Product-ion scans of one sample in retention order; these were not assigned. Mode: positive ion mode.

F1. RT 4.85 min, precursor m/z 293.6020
95.087 <232> / 119.087 <225> / 181.055 <155> / 186.063 <122> / 195.067 <136> / 251.067 <192> / 273.079 <236> / 282.097 <999> / 283.097 <125> / 284.813 <125>

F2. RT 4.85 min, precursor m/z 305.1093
113.961 <144> / 149.095 <118> / 215.076 <124> / 259.096 <186> / 273.095 <222> / 275.054 <121> / 282.092 <999> / 285.095 <124> / 291.101 <127> / 303.107 <146>

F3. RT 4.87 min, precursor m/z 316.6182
149.058 <263> / 180.061 <56> / 251.093 <61> / 268.099 <52> / 273.089 <102> / 282.093 <999> / 283.092 <89> / 285.102 <88> / 291.100 <56> / 294.103 <241>

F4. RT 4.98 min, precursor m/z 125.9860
84.053 <69> / 84.960 <999> / 102.972 <238> / 120.976 <60> / 125.984 <48>

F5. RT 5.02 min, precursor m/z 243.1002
131.050 <216> / 159.043 <183> / 183.080 <183> / 189.053 <384> / 201.051 <235> / 210.070 <173> / 213.054 <178> / 217.083 <173> / 230.928 <173> / 243.099 <999>

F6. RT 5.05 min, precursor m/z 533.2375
161.058 <624> / 189.125 <214> / 259.102 <238> / 264.152 <210> / 285.115 <185> / 369.215 <399> / 413.192 <173> / 455.214 <230> / 515.220 <375> / 533.245 <999>

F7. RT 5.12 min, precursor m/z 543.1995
281.078 <118> / 282.081 <34> / 283.093 <999> / 284.095 <180> / 285.100 <34> / 299.092 <39> / 498.497 <48> / 507.502 <127> / 509.998 <64> / 540.162 <34>

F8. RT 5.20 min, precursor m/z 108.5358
87.006 <999> / 95.068 <263> / 98.989 <296>

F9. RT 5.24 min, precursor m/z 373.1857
111.043 <195> / 129.055 <163> / 169.083 <198> / 187.094 <334> / 188.100 <77> / 245.146 <65> / 296.057 <62> / 370.889 <48> / 371.142 <73> / 373.183 <999>

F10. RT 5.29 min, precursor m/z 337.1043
98.976 <392> / 116.986 <264> / 135.081 <202> / 139.998 <188> / 158.012 <289> / 176.024 <217> / 212.096 <210> / 234.093 <614> / 243.094 <464> / 337.106 <999>

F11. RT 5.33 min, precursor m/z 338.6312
98.974 <495> / 116.985 <470> / 134.996 <351> / 158.012 <210> / 176.023 <316> / 216.114 <209> / 234.092 <547> / 243.098 <549> / 273.100 <227> / 337.106 <999>

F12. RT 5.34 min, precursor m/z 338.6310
98.981 <117> / 134.995 <123> / 180.070 <97> / 191.053 <91> / 202.073 <113> / 216.114 <109> / 234.095 <85> / 243.102 <89> / 269.069 <87> / 337.105 <999>

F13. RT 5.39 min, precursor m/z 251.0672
251.067 <999>

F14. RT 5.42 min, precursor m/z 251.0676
250.990 <10> / 251.068 <999>

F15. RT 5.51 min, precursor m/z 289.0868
175.038 <84> / 229.087 <306> / 248.057 <69> / 251.069 <213> / 257.066 <278> / 266.071 <902> / 275.075 <999> / 276.079 <78> / 278.081 <81> / 287.087 <82>

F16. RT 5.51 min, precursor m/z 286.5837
155.085 <64> / 175.040 <74> / 187.037 <62> / 213.055 <77> / 229.088 <301> / 248.059 <60> / 257.065 <328> / 266.071 <819> / 273.069 <73> / 275.075 <999>

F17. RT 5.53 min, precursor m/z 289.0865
161.035 <81> / 175.039 <107> / 229.085 <197> / 251.071 <207> / 257.066 <293> / 266.070 <757> / 267.073 <78> / 275.076 <999> / 276.080 <84> / 287.085 <88>

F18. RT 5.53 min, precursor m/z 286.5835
155.083 <65> / 161.034 <52> / 175.038 <68> / 211.072 <50> / 213.054 <65> / 229.084 <257> / 257.066 <301> / 266.071 <675> / 275.075 <999> / 284.074 <43>

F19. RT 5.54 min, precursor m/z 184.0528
128.060 <154> / 133.041 <122> / 143.023 <134> / 152.031 <367> / 159.970 <186> / 161.036 <840> / 170.039 <999> / 179.045 <387> / 182.051 <304> / 184.056 <120>

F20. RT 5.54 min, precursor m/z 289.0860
175.040 <92> / 211.077 <87> / 229.085 <365> / 248.058 <116> / 251.067 <209> / 257.065 <275> / 266.071 <999> / 267.074 <94> / 269.075 <71> / 275.074 <980>

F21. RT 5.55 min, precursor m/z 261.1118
150.031 <99> / 163.032 <69> / 178.022 <332> / 193.048 <999> / 194.049 <110> / 205.051 <273> / 230.051 <94> / 243.106 <70> / 259.104 <63> / 261.115 <651>

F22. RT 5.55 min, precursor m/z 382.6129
161.034 <78> / 183.080 <95> / 229.087 <133> / 257.064 <263> / 266.070 <612> / 275.075 <131> / 303.050 <130> / 362.099 <140> / 371.102 <999> / 380.108 <264>

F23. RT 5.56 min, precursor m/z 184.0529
129.068 <195> / 131.978 <115> / 142.986 <148> / 151.057 <107> / 152.032 <310> / 159.964 <203> / 161.035 <999> / 170.040 <856> / 179.047 <702> / 182.050 <321>

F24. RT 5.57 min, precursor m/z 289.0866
161.035 <88> / 175.040 <134> / 229.085 <534> / 230.082 <128> / 251.068 <299> / 257.064 <415> / 266.070 <999> / 269.082 <88> / 275.075 <632> / 285.043 <128>

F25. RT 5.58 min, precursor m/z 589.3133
81.030 <251> / 125.060 <213> / 183.098 <141> / 229.083 <189> / 259.166 <784> / 266.070 <164> / 361.234 <999> / 362.237 <208> / 371.105 <545> / 476.139 <518>

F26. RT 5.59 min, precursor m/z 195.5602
142.045 <67> / 152.033 <223> / 161.036 <819> / 170.042 <999> / 174.970 <131> / 179.046 <491> / 182.051 <105> / 184.052 <164> / 192.976 <75> / 193.057 <554>

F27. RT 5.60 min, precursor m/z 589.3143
229.086 <262> / 257.069 <189> / 259.168 <378> / 266.071 <689> / 361.232 <999> / 362.243 <248> / 371.103 <445> / 380.115 <254> / 476.143 <748> / 477.139 <191>

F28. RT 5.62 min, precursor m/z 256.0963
205.051 <135> / 211.060 <157> / 212.068 <176> / 213.076 <173> / 214.093 <110> / 216.939 <160> / 217.049 <122> / 241.074 <129> / 252.955 <160> / 256.097 <999>

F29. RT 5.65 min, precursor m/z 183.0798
105.031 <763> / 126.069 <122> / 141.072 <114> / 143.024 <130> / 152.032 <433> / 159.971 <311> / 161.035 <641> / 170.041 <999> / 179.045 <963> / 183.083 <889>

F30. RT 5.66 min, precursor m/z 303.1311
118.993 <305> / 188.052 <296> / 240.111 <779> / 258.076 <855> / 259.076 <313> / 267.083 <322> / 269.073 <457> / 271.107 <381> / 286.072 <440> / 287.075 <999>

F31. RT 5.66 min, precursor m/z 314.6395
149.061 <231> / 155.038 <141> / 206.073 <145> / 215.081 <125> / 218.113 <217> / 219.085 <152> / 240.108 <999> / 249.113 <549> / 262.106 <524> / 271.108 <397>

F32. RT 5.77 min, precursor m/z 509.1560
249.179 <50> / 251.067 <401> / 252.071 <61> / 259.098 <85> / 269.077 <93> / 281.078 <999> / 282.081 <191> / 299.088 <416> / 300.093 <53> / 322.104 <51>

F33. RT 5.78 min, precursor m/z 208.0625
129.954 <40> / 143.963 <38> / 144.001 <46> / 185.047 <999> / 191.038 <38> / 194.050 <404> / 195.049 <66> / 199.057 <69> / 205.806 <39> / 208.063 <480>

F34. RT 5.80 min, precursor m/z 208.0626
161.015 <56> / 170.024 <183> / 185.018 <66> / 185.047 <999> / 188.048 <65> / 194.050 <553> / 197.057 <116> / 199.058 <82> / 200.045 <103> / 208.061 <389>

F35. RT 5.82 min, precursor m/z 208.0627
147.019 <121> / 167.033 <124> / 172.051 <113> / 176.040 <294> / 182.074 <184> / 185.050 <999> / 194.053 <644> / 199.059 <268> / 206.061 <155> / 208.064 <891>

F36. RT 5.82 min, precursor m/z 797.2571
281.078 <999> / 282.082 <130> / 299.089 <311> / 300.090 <28> / 322.102 <29> / 416.116 <27> / 536.161 <54> / 536.659 <32> / 539.169 <369> / 540.169 <110>

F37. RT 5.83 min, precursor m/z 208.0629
125.985 <181> / 143.995 <166> / 171.081 <178> / 184.966 <174> / 185.048 <999> / 194.054 <984> / 197.009 <130> / 199.058 <192> / 202.984 <166> / 208.061 <414>

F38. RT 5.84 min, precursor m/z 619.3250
181.089 <18> / 259.164 <61> / 281.076 <130> / 303.064 <21> / 337.103 <41> / 338.104 <20> / 361.235 <999> / 362.240 <253> / 363.239 <41> / 402.273 <30>

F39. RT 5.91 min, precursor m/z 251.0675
97.064 <82> / 97.992 <112> / 170.962 <108> / 189.017 <82> / 195.052 <99> / 200.984 <85> / 221.939 <89> / 234.944 <95> / 238.090 <99> / 251.065 <999>

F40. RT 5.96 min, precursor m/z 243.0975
131.045 <146> / 138.904 <121> / 158.071 <125> / 173.061 <189> / 175.036 <128> / 187.040 <189> / 189.054 <999> / 201.055 <157> / 213.053 <157> / 227.202 <136>

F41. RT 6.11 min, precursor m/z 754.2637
262.075 <377> / 280.086 <458> / 288.085 <402> / 391.118 <524> / 392.127 <279> / 400.129 <332> / 512.172 <999> / 512.672 <399> / 513.172 <358> / 520.663 <266>

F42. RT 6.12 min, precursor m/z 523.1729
259.096 <26> / 260.100 <42> / 261.102 <34> / 265.083 <999> / 266.086 <150> / 281.078 <196> / 282.082 <40> / 288.085 <25> / 299.088 <63> / 399.119 <28>

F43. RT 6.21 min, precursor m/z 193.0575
113.021 <128> / 133.040 <155> / 152.026 <163> / 161.035 <476> / 170.040 <999> / 172.034 <135> / 178.066 <201> / 179.047 <554> / 182.044 <120> / 184.065 <120>

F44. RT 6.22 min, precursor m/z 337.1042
145.108 <76> / 189.055 <69> / 199.037 <73> / 266.061 <69> / 276.913 <113> / 287.073 <71> / 303.049 <66> / 308.033 <71> / 320.100 <71> / 337.106 <999>

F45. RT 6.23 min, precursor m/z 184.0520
121.950 <215> / 127.048 <208> / 141.959 <476> / 159.969 <912> / 161.035 <603> / 170.039 <999> / 173.044 <248> / 174.977 <309> / 179.050 <369> / 184.055 <369>

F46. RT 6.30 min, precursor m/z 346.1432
105.032 <452> / 208.115 <53> / 222.099 <66> / 223.099 <73> / 224.107 <999> / 225.110 <121> / 245.087 <90> / 308.183 <57> / 310.797 <55> / 329.133 <58>

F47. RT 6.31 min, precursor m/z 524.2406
267.099 <276> / 268.100 <43> / 280.131 <999> / 281.077 <52> / 281.133 <141> / 282.069 <16> / 282.143 <20> / 321.083 <15> / 323.208 <16> / 423.211 <22>

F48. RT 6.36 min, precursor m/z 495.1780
189.053 <101> / 203.020 <94> / 251.068 <155> / 251.137 <111> / 253.723 <91> / 265.083 <607> / 266.091 <190> / 267.099 <999> / 387.815 <104> / 493.136 <89>

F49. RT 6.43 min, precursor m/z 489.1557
175.040 <103> / 189.053 <132> / 203.070 <501> / 204.071 <81> / 245.081 <999> / 246.084 <124> / 251.067 <128> / 265.081 <166> / 283.087 <91> / 489.160 <84>

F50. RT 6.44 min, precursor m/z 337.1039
133.067 <49> / 161.134 <127> / 166.045 <49> / 305.072 <69> / 308.906 <53> / 316.146 <64> / 316.278 <51> / 335.151 <94> / 335.181 <58> / 337.102 <999>

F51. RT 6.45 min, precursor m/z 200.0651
155.035 <296> / 158.002 <652> / 168.062 <406> / 174.985 <491> / 176.974 <745> / 177.050 <466> / 185.045 <466> / 191.058 <559> / 194.998 <372> / 200.062 <999>

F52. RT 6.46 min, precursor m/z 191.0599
128.066 <188> / 152.035 <354> / 153.021 <171> / 166.948 <171> / 177.050 <400> / 184.960 <200> / 186.026 <143> / 186.054 <737> / 189.056 <999> / 191.062 <394>

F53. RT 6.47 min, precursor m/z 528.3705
145.101 <54> / 175.109 <62> / 245.195 <65> / 289.103 <65> / 301.176 <55> / 395.264 <68> / 439.815 <69> / 451.325 <123> / 470.111 <52> / 528.370 <999>

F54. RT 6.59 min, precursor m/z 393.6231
286.069 <77> / 312.081 <40> / 324.082 <69> / 354.132 <398> / 355.140 <60> / 373.098 <67> / 376.037 <92> / 382.114 <999> / 383.110 <126> / 391.122 <107>

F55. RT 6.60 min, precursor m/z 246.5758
131.048 <585> / 177.052 <311> / 187.033 <592> / 189.054 <999> / 200.036 <422> / 201.048 <318> / 224.061 <311> / 226.082 <400> / 235.067 <918> / 243.055 <318>

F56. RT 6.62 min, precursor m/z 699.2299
259.166 <78> / 324.117 <260> / 346.105 <556> / 347.115 <65> / 354.138 <126> / 361.238 <118> / 376.115 <999> / 377.121 <176> / 417.149 <76> / 446.109 <101>

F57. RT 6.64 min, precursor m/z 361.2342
117.067 <170> / 122.106 <136> / 159.118 <102> / 219.173 <148> / 245.117 <921> / 259.168 <634> / 289.105 <102> / 337.116 <544> / 351.110 <127> / 361.239 <999>

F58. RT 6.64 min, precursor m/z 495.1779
184.072 <156> / 245.121 <100> / 246.118 <98> / 247.127 <123> / 251.069 <700> / 252.072 <90> / 267.100 <999> / 268.102 <170> / 269.078 <190> / 285.109 <332>

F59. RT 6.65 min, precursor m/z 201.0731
147.042 <57> / 169.051 <159> / 171.078 <56> / 176.979 <77> / 178.058 <999> / 186.064 <51> / 187.062 <486> / 189.050 <51> / 192.064 <119> / 201.071 <371>

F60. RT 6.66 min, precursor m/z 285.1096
105.123 <319> / 189.050 <377> / 229.079 <459> / 245.119 <565> / 274.085 <761> / 274.113 <720> / 281.100 <655> / 282.102 <442> / 282.331 <401> / 283.092 <999>

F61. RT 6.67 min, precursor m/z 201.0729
128.955 <88> / 151.041 <98> / 160.042 <72> / 169.053 <268> / 176.976 <116> / 178.056 <999> / 187.062 <681> / 190.067 <195> / 192.069 <105> / 201.072 <451>

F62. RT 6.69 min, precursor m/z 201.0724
140.030 <91> / 168.026 <86> / 168.048 <80> / 169.051 <209> / 177.051 <107> / 178.057 <999> / 187.063 <872> / 189.047 <89> / 192.067 <145> / 194.950 <108>

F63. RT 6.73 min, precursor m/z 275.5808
147.043 <116> / 181.065 <88> / 190.061 <96> / 219.064 <258> / 221.114 <167> / 229.992 <87> / 255.066 <116> / 256.264 <88> / 264.071 <999> / 273.077 <710>

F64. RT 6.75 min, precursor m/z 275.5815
144.081 <88> / 161.059 <333> / 190.060 <70> / 219.065 <999> / 221.118 <119> / 229.084 <78> / 246.253 <58> / 255.031 <76> / 264.072 <424> / 273.074 <276>

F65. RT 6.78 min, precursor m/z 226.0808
129.068 <282> / 159.041 <362> / 164.042 <290> / 175.041 <999> / 182.044 <282> / 182.921 <298> / 187.036 <854> / 203.055 <338> / 212.070 <894> / 213.051 <491>

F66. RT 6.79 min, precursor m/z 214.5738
133.070 <100> / 161.035 <296> / 170.039 <105> / 176.017 <91> / 182.047 <202> / 187.072 <91> / 193.052 <142> / 194.061 <165> / 203.064 <999> / 212.072 <268>

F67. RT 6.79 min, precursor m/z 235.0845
109.061 <82> / 150.976 <79> / 162.048 <79> / 184.039 <241> / 194.061 <161> / 203.064 <466> / 212.070 <999> / 215.078 <213> / 221.070 <116> / 226.080 <88>

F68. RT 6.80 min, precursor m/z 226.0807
159.047 <297> / 173.098 <223> / 175.039 <999> / 181.072 <250> / 186.068 <277> / 187.041 <479> / 211.081 <351> / 212.072 <506> / 213.057 <290> / 214.058 <432>

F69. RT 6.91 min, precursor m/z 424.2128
107.074 <67> / 285.062 <542> / 286.067 <66> / 290.901 <66> / 300.086 <999> / 301.090 <285> / 356.146 <496> / 357.151 <74> / 395.844 <67> / 424.212 <90>

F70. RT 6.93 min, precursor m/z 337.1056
229.085 <93> / 276.083 <51> / 300.135 <49> / 303.999 <88> / 308.908 <60> / 311.893 <51> / 313.392 <47> / 329.999 <52> / 335.124 <178> / 337.104 <999>

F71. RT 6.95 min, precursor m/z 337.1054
113.130 <43> / 200.947 <45> / 223.060 <51> / 246.111 <48> / 292.904 <46> / 293.080 <45> / 308.903 <83> / 328.090 <73> / 335.124 <212> / 337.107 <999>

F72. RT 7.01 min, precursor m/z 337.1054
176.902 <63> / 188.972 <77> / 233.108 <63> / 236.056 <59> / 275.079 <94> / 292.039 <69> / 305.984 <63> / 319.876 <71> / 321.039 <134> / 337.108 <999>

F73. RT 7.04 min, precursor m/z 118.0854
76.927 <47> / 118.086 <999>

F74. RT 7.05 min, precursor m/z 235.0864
117.994 <145> / 170.911 <140> / 175.035 <999> / 184.037 <736> / 194.071 <320> / 196.047 <145> / 203.064 <486> / 212.071 <438> / 226.083 <197> / 235.083 <574>

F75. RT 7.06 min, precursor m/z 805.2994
161.140 <19> / 251.068 <52> / 252.065 <17> / 265.082 <104> / 492.977 <16> / 493.162 <999> / 494.086 <20> / 494.165 <276> / 495.168 <46> / 496.166 <22>

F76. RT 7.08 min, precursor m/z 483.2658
158.059 <111> / 181.087 <107> / 196.113 <147> / 200.106 <999> / 201.110 <110> / 265.084 <46> / 266.155 <47> / 284.162 <48> / 481.197 <169> / 483.260 <190>

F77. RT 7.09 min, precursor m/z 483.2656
158.059 <118> / 181.086 <89> / 182.093 <86> / 196.111 <84> / 200.107 <999> / 201.110 <90> / 265.085 <101> / 266.153 <114> / 481.197 <130> / 483.266 <162>

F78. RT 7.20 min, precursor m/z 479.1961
91.054 <204> / 130.061 <131> / 131.073 <123> / 218.096 <261> / 236.106 <751> / 237.115 <139> / 251.068 <999> / 269.084 <319> / 358.143 <377> / 470.179 <115>

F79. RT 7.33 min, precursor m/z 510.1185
281.074 <95> / 406.070 <90> / 450.092 <166> / 465.115 <103> / 466.132 <73> / 482.123 <297> / 483.132 <159> / 484.135 <92> / 492.100 <105> / 510.119 <999>

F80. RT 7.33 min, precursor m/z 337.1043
123.115 <167> / 130.098 <118> / 147.113 <157> / 195.053 <164> / 229.080 <115> / 256.060 <157> / 263.208 <157> / 282.078 <150> / 314.676 <122> / 337.106 <999>

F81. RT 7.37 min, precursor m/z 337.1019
133.064 <83> / 177.046 <113> / 199.145 <110> / 215.175 <95> / 248.092 <85> / 266.946 <98> / 274.894 <90> / 314.687 <85> / 315.195 <125> / 337.104 <999>

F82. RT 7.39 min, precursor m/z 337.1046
123.120 <161> / 173.130 <127> / 241.067 <97> / 248.090 <107> / 305.111 <102> / 310.095 <133> / 323.199 <107> / 323.690 <138> / 335.215 <107> / 337.106 <999>

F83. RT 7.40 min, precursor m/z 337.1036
195.057 <112> / 213.104 <107> / 239.106 <104> / 272.147 <107> / 281.145 <96> / 290.875 <146> / 290.905 <96> / 294.915 <104> / 323.694 <120> / 337.102 <999>

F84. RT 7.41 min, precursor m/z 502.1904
189.052 <120> / 233.082 <71> / 243.105 <115> / 258.076 <509> / 277.073 <84> / 286.074 <696> / 309.045 <105> / 457.168 <99> / 485.193 <138> / 502.190 <999>

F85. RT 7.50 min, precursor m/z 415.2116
229.089 <244> / 230.086 <165> / 243.105 <181> / 320.887 <153> / 327.164 <161> / 339.158 <287> / 355.190 <311> / 356.197 <291> / 397.202 <999> / 398.200 <201>

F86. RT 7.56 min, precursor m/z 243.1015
131.048 <278> / 159.043 <53> / 173.060 <70> / 187.040 <105> / 187.076 <63> / 189.056 <378> / 215.069 <77> / 230.931 <125> / 231.157 <68> / 243.099 <999>

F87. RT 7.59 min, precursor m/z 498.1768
218.999 <219> / 250.161 <197> / 257.007 <153> / 267.100 <210> / 308.096 <160> / 336.198 <150> / 396.108 <147> / 452.135 <175> / 496.144 <200> / 498.180 <999>

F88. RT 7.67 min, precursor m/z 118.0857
95.050 <68> / 103.955 <42> / 118.085 <999>

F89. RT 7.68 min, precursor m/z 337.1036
106.108 <56> / 117.069 <56> / 193.910 <67> / 262.089 <71> / 303.112 <84> / 306.108 <93> / 307.903 <74> / 315.185 <104> / 330.920 <78> / 337.104 <999>

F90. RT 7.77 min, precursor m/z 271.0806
154.071 <38> / 177.049 <60> / 182.074 <35> / 199.071 <36> / 210.064 <91> / 211.074 <69> / 225.088 <70> / 262.071 <169> / 262.919 <45> / 271.079 <999>

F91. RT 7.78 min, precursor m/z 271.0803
148.031 <30> / 165.069 <26> / 177.049 <34> / 182.076 <28> / 189.056 <36> / 210.066 <25> / 211.077 <30> / 262.077 <112> / 265.886 <27> / 271.081 <999>

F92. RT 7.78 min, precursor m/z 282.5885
168.046 <35> / 189.055 <26> / 210.066 <44> / 225.089 <45> / 262.076 <309> / 271.080 <999> / 272.082 <93> / 273.082 <47> / 274.068 <26> / 280.085 <391>

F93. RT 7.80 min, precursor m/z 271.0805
165.075 <40> / 168.043 <62> / 177.047 <60> / 210.068 <49> / 211.079 <60> / 225.090 <83> / 243.089 <41> / 262.073 <259> / 269.082 <41> / 271.079 <999>

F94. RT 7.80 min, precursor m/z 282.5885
168.043 <38> / 182.071 <54> / 210.066 <51> / 225.094 <26> / 262.076 <288> / 263.077 <29> / 271.080 <999> / 271.286 <39> / 272.082 <66> / 280.086 <420>

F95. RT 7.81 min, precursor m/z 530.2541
131.047 <75> / 189.054 <999> / 203.069 <283> / 229.085 <85> / 255.103 <184> / 283.130 <301> / 377.104 <95> / 485.195 <915> / 486.199 <302> / 530.256 <106>

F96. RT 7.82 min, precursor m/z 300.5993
168.044 <141> / 169.059 <63> / 181.067 <73> / 210.068 <177> / 211.075 <61> / 251.061 <61> / 262.074 <597> / 271.082 <577> / 280.087 <879> / 289.090 <999>

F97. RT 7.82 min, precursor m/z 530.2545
189.054 <901> / 190.058 <119> / 203.071 <186> / 229.083 <74> / 255.100 <109> / 269.120 <76> / 283.135 <288> / 377.104 <91> / 485.196 <999> / 486.198 <319>

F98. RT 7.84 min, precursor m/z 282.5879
168.024 <133> / 170.037 <142> / 195.055 <215> / 204.905 <151> / 260.913 <220> / 262.077 <467> / 263.076 <137> / 271.079 <999> / 271.227 <170> / 280.086 <390>

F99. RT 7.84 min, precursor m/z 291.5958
177.044 <209> / 249.081 <166> / 251.066 <190> / 252.073 <319> / 271.076 <328> / 271.102 <224> / 278.906 <200> / 280.082 <209> / 289.090 <999> / 290.082 <295>

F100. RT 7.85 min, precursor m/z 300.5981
145.099 <95> / 187.120 <102> / 225.085 <81> / 230.929 <91> / 248.939 <83> / 256.062 <87> / 266.956 <121> / 271.075 <100> / 280.086 <308> / 289.092 <999>

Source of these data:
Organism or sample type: Citrus sinensis
Instrument: maXis 4G
Preparation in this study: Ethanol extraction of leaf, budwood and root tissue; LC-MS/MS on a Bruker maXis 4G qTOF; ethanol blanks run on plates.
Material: Roots
Disease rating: 3
Health: Sick
Setting: orchard grove
Strain: Parson Brown scion
Genotype: rootstock Sour Orange
Extract: ethanol
Study: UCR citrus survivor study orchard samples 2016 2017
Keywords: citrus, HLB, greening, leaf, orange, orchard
